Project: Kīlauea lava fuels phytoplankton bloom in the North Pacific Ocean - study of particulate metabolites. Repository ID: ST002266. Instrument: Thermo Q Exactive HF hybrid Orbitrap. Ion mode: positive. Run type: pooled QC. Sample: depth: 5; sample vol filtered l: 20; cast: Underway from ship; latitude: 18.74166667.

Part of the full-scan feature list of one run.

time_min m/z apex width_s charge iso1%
0.58 161.0142 9.2e5 1 - -
0.58 146.9804 8.9e5 6 - -
0.59 241.9998 1.5e7 2 1 22
0.59 182.0330 2.0e6 2 - -
0.59 168.0255 1.0e6 2 - -
0.59 110.0090 4.8e7 3 1 3
0.59 265.0158 2.2e7 2 1 21
0.59 211.0037 9.3e6 2 2 40
0.59 199.4958 5.4e6 2 2 35
0.59 259.4642 5.0e6 2 2 48
0.59 212.0024 3.7e6 2 - -
0.59 260.4627 2.7e6 2 2 40
0.59 200.4944 2.4e6 2 - -
0.59 223.9892 2.2e6 1 - -
0.59 190.4904 2.1e6 2 - -
0.59 262.0497 1.8e6 4 - -
0.59 187.9878 1.8e6 2 - -
0.59 165.0510 1.6e6 3 - -
0.59 114.4977 1.5e6 4 - -
0.59 239.9667 1.3e6 1 - -
0.59 218.9838 1.3e6 1 - -
0.59 279.9775 1.3e6 2 - -
0.59 109.5609 1.0e6 4 - -
0.59 316.9431 1.0e6 1 3 96
0.59 104.9082 9.6e5 4 - -
0.59 114.5587 9.2e5 4 - -
0.59 126.9898 8.9e5 2 - -
0.59 104.0495 8.6e5 3 - -
0.60 95.0443 2.4e7 4 - -
0.60 180.0730 4.6e6 4 - -
0.60 165.0702 3.1e6 4 - -
0.60 91.5429 2.4e6 3 - -
0.60 101.0533 2.2e6 4 - -
0.60 162.5041 2.0e6 3 - -
0.60 268.4515 1.4e6 4 - -
0.60 351.4540 1.4e6 2 - -
0.60 152.0415 1.3e6 4 - -
0.60 191.4891 1.2e6 4 - -
0.60 311.6169 1.2e6 2 - -
0.60 351.9545 1.1e6 3 - -
0.60 142.0518 7.4e6 4 1 7
0.60 152.5096 5.9e6 3 2 13
0.60 103.0508 5.5e6 3 - -
0.60 270.9721 5.1e6 4 1 20
0.60 130.9976 4.8e6 3 - -
0.60 237.9832 4.3e6 3 2 35
0.60 102.5359 4.1e6 4 - -
0.60 237.4851 3.9e6 3 - -
0.60 177.0162 2.4e6 3 - -
0.60 127.4784 2.3e6 3 - -
0.60 338.9293 2.3e6 3 2 48
0.60 234.4952 2.2e6 3 2 45
0.60 149.0081 2.0e6 3 - -
0.60 111.5327 1.7e6 3 - -
0.60 332.2716 1.7e6 2 - -
0.60 129.9810 1.6e6 3 - -
0.60 285.4452 1.6e6 2 2 43
0.60 408.9197 1.4e6 2 - -
0.60 352.4526 1.3e6 3 - -
0.60 417.8880 1.2e6 2 - -
0.60 134.0006 1.2e6 2 - -
0.60 290.9802 1.2e6 4 - -
0.60 303.4690 1.1e6 2 - -
0.60 311.9987 1.1e6 4 - -
0.60 289.9832 1.1e6 3 - -
0.60 176.5241 1.1e6 3 - -
0.60 286.4435 1.1e6 2 - -
0.60 316.6106 1.0e6 2 - -
0.60 447.9133 1.0e6 3 - -
0.60 155.5140 9.5e5 3 - -
0.60 339.9460 8.6e5 2 - -
0.60 121.9923 8.6e5 3 - -
0.60 112.9871 8.5e5 3 - -
0.61 123.0405 4.1e8 4 1 4
0.61 94.0456 1.2e8 4 1 1
0.61 124.0413 5.5e7 4 1 5
0.61 100.0248 5.0e7 4 1 2
0.61 163.0187 4.8e7 3 2 24
0.61 151.5108 2.3e7 3 2 20
0.61 142.5055 2.1e7 3 - -
0.61 94.5460 1.9e7 3 - -
0.61 94.5472 1.1e7 4 - -
0.61 118.0352 8.4e6 4 1 15
0.61 101.0256 7.5e6 4 - -
0.61 140.0028 6.2e6 3 - -
0.61 172.0240 6.1e6 3 - -
0.61 143.5043 5.9e6 3 - -
0.61 133.5002 4.9e6 3 - -
0.61 160.5161 4.2e6 3 - -
0.61 225.4766 4.2e6 3 2 37
0.61 296.9531 3.2e6 2 2 62
0.61 151.4932 3.0e6 3 - -
0.61 305.9584 2.7e6 2 2 46
0.61 95.5460 2.4e6 4 - -
0.61 297.9515 2.4e6 2 - -
0.61 116.0022 2.3e6 4 - -
0.61 245.9900 2.3e6 2 - -
0.61 226.4752 2.3e6 2 - -
0.61 332.9374 2.1e6 2 - -
0.61 306.9568 2.1e6 2 2 39
